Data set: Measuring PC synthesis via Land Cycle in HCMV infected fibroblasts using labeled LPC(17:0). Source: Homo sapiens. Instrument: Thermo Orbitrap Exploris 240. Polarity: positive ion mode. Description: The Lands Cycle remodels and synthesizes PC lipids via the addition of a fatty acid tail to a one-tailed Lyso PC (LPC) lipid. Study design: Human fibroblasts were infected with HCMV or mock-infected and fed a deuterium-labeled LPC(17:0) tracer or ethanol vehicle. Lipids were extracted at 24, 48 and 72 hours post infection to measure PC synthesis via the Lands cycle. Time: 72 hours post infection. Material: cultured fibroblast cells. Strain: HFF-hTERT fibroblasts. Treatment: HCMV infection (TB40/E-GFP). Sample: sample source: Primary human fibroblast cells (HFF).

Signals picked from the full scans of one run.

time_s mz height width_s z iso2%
341 310.3105 1.8e6 4 1 -
341 444.3853 1.4e6 5 1 -
345 402.3215 1.7e6 4 1 -
346 331.3207 5.7e6 4 1 2
346 353.3026 1.1e7 5 1 2
347 401.3415 3.0e6 5 1 4
356 391.2843 3.4e7 5 1 4
356 492.4046 1.6e7 5 1 5
356 413.2662 7.6e6 5 1 4
356 279.1590 2.2e6 4 1 -
356 450.3577 1.8e6 4 1 6
356 478.3890 3.7e6 5 1 5
356 371.3156 1.4e6 5 1 4
358 367.3183 1.3e6 4 1 -
360 1175.7016 1.5e6 4 1 25
361 312.3261 3.4e6 5 1 2
361 1153.7198 2.5e6 4 1 25
363 409.3288 1.3e6 4 1 -
364 697.6580 2.3e6 4 1 16
365 338.3416 1.7e8 5 1 3
365 675.6760 3.1e7 4 1 11
365 360.3237 1.1e7 5 1 3
365 439.4621 6.1e6 6 1 5
365 321.3152 6.0e6 4 1 3
365 303.3046 2.3e6 5 1 -
368 558.4727 9.4e6 6 1 6
368 642.5666 5.7e6 4 1 10
368 397.3313 4.0e6 6 1 -
368 563.4281 2.6e6 6 1 7
368 369.2999 1.8e6 6 1 5
369 1167.7351 1.4e6 4 1 28
376 384.2432 1.4e6 4 1 65
379 419.3156 1.3e6 20 1 -
380 852.5598 1.7e6 6 1 19
380 857.5152 1.4e6 6 1 20
381 762.6245 1.6e6 6 1 13
383 675.5437 3.1e6 6 1 11
383 1024.6777 3.4e6 4 1 22
383 1046.6596 2.2e6 4 1 21
388 340.3574 1.0e7 4 1 3
388 678.5070 1.8e6 8 1 10
390 797.5305 1.3e6 8 1 15
390 792.5751 1.3e6 8 1 17
391 701.5593 3.1e6 8 1 -
391 866.5755 2.6e6 9 1 19
391 871.5307 1.6e6 7 1 -
391 589.5190 1.5e6 8 1 11
391 366.3731 5.0e6 4 1 4
392 801.5527 1.4e6 4 1 19
393 862.6250 1.8e6 4 1 19
393 677.5594 1.5e6 7 1 9
393 890.5752 5.6e6 5 1 -
393 895.5306 3.1e6 5 1 -
393 613.5191 1.6e6 5 1 12
393 463.3782 1.3e6 6 1 5
394 873.5485 1.5e6 6 1 -
395 689.5592 5.0e6 6 1 11
395 1038.6934 2.0e6 4 1 23
396 704.5225 9.3e6 11 1 11
396 709.5539 2.5e6 11 1 -
396 716.5226 2.5e6 11 1 -
397 878.5753 6.0e6 4 1 -
397 854.5754 4.4e6 5 1 22
397 883.5306 3.2e6 4 1 -
397 601.5190 2.8e6 4 1 13
397 429.3727 2.6e6 4 1 7
397 861.5484 2.3e6 4 1 -
397 837.5488 2.3e6 5 1 17
398 577.5190 3.4e6 5 1 13
398 859.5308 3.0e6 6 1 -
401 512.5036 5.5e6 5 1 6
401 692.5225 3.2e6 8 1 12
402 715.5748 6.6e6 7 1 -
402 341.0177 4.1e6 4 1 16
402 373.0442 2.3e6 4 1 14
402 885.5461 2.2e6 9 1 -
402 881.5947 2.2e6 11 1 -
402 603.5347 1.8e6 11 1 -
402 697.5538 1.4e6 9 1 14
403 462.1464 5.1e7 4 1 21
403 429.0887 3.8e7 4 1 21
403 445.1199 2.2e7 4 1 20
403 359.0285 1.4e7 4 1 17
403 863.5645 1.3e6 11 1 -
404 537.5352 1.3e6 6 1 -
405 531.4076 5.0e6 4 1 4
405 1040.7086 2.1e6 4 1 26
405 632.5282 1.6e6 3 1 -
405 1062.6908 1.4e6 4 1 16
405 730.5380 1.9e7 13 1 -
405 764.6397 3.9e6 4 1 16
405 742.5381 3.8e6 10 1 15
405 880.5909 3.7e6 11 - -
405 721.4611 1.3e6 4 1 -
405 691.5746 1.3e6 7 1 -
406 904.5905 5.6e6 6 1 -
406 736.5725 3.7e6 11 - -
406 627.5344 1.9e6 6 1 -
406 887.5632 1.5e6 6 1 -
407 909.5463 2.1e6 6 1 -
407 535.3967 1.3e6 11 - -
407 725.5556 6.9e6 6 1 11
408 703.5746 1.8e8 6 1 10
408 735.5693 8.0e6 12 - -
408 369.2999 5.6e6 9 1 3
408 722.5539 2.7e6 5 - -
408 729.5707 1.4e6 5 - -
409 718.5379 3.7e7 9 1 12
409 723.5694 1.6e7 9 1 -
409 700.5722 4.5e6 4 1 8
409 762.5280 4.1e6 23 - -
409 682.5612 1.8e6 4 1 -
410 897.5461 3.0e6 6 1 -
410 530.4413 9.4e6 9 1 6
410 892.5907 8.5e6 5 1 22
410 868.5908 5.9e6 5 1 19
410 615.5363 4.5e6 7 1 12
410 591.5344 3.5e6 5 1 9
410 875.5642 2.7e6 5 1 -
410 851.5641 2.4e6 5 1 17
410 873.5460 2.4e6 6 1 -
411 614.5353 5.1e6 10 - -
411 763.5312 1.9e6 16 - -
412 767.5603 4.1e6 14 1 -
412 702.5069 2.9e6 8 - -
412 780.5531 1.9e6 10 1 -
415 706.5381 2.5e7 8 1 12
415 711.5695 3.1e6 7 1 14
415 757.5570 4.9e6 16 - -
416 766.5350 2.5e6 9 - -
416 729.5913 2.1e6 8 1 -
416 492.4775 1.5e6 4 1 -
416 744.5535 6.6e7 14 1 -
417 789.5427 1.5e6 19 - -
418 756.5537 9.3e6 16 - -
418 591.4594 1.8e6 6 1 -
418 895.6100 1.5e6 10 1 -
419 425.3625 3.0e6 6 1 -
419 397.3313 2.8e6 7 1 -
419 727.5726 2.4e6 6 1 -
419 617.5502 1.3e6 7 1 13
420 586.5040 1.3e7 6 1 7
420 705.5906 3.6e7 7 1 10
420 749.5849 3.3e7 17 1 -
420 670.5980 9.4e6 6 1 10
420 690.5067 2.7e6 9 1 -
420 368.3887 2.7e6 4 1 -
420 894.6064 2.5e6 10 - -
420 656.5824 1.7e6 5 1 -
421 754.5353 5.4e6 10 1 -
421 739.5714 4.0e6 5 1 12
423 717.5904 1.0e8 7 1 12
423 240.2686 1.7e6 4 1 -
423 736.5701 4.6e6 6 - -
423 911.5617 3.0e6 4 1 -
424 732.5536 1.7e8 9 1 13
424 714.5880 1.2e7 4 1 12
424 696.5769 3.5e6 4 1 8
424 534.5241 1.5e6 4 1 -
425 906.6063 1.2e7 4 1 18
425 776.5438 9.1e6 8 1 14
425 882.6064 5.7e6 4 1 18
425 781.5774 5.1e6 7 - -
425 629.5502 4.7e6 4 1 13
425 889.5800 3.9e6 4 1 19
425 605.5500 3.0e6 4 1 14
425 865.5796 2.3e6 4 1 16
425 518.4930 2.3e6 5 1 -
425 1466.9088 2.2e6 4 1 42
425 788.5446 1.6e6 12 - -
425 1483.9360 1.3e6 4 1 37
426 728.5221 2.2e6 6 1 -
426 737.5850 5.1e7 15 1 -
426 716.5225 3.7e7 5 1 -
426 770.5691 2.3e7 9 1 -
426 787.6007 8.6e6 7 1 -
426 794.5693 5.6e6 8 1 -
426 752.5222 5.6e6 5 1 -
426 764.5229 4.0e6 4 1 -
426 1237.8136 2.7e6 4 1 24
426 738.5049 2.5e6 7 1 -
426 575.5032 1.5e6 4 - -
426 704.5574 1.3e6 21 1 23
427 369.3517 1.3e6 5 1 -
428 758.5692 3.1e8 10 1 15
428 763.6003 1.5e8 12 1 11
428 720.5539 2.5e7 8 1 23
428 725.5851 2.1e7 8 1 11
428 782.5695 1.9e7 9 1 -
428 799.6005 1.5e7 7 1 -
428 762.5950 6.4e6 12 - -
428 806.5694 5.8e6 7 1 -
428 740.5225 4.5e6 7 1 -
429 536.5035 1.6e6 5 1 -
430 1263.8294 7.3e6 4 1 34
430 722.5129 1.9e6 5 1 -
430 1285.8117 1.9e6 4 1 31
431 780.5509 7.5e6 10 1 -
431 506.4931 1.8e6 3 1 -
432 920.6216 1.6e6 5 1 23
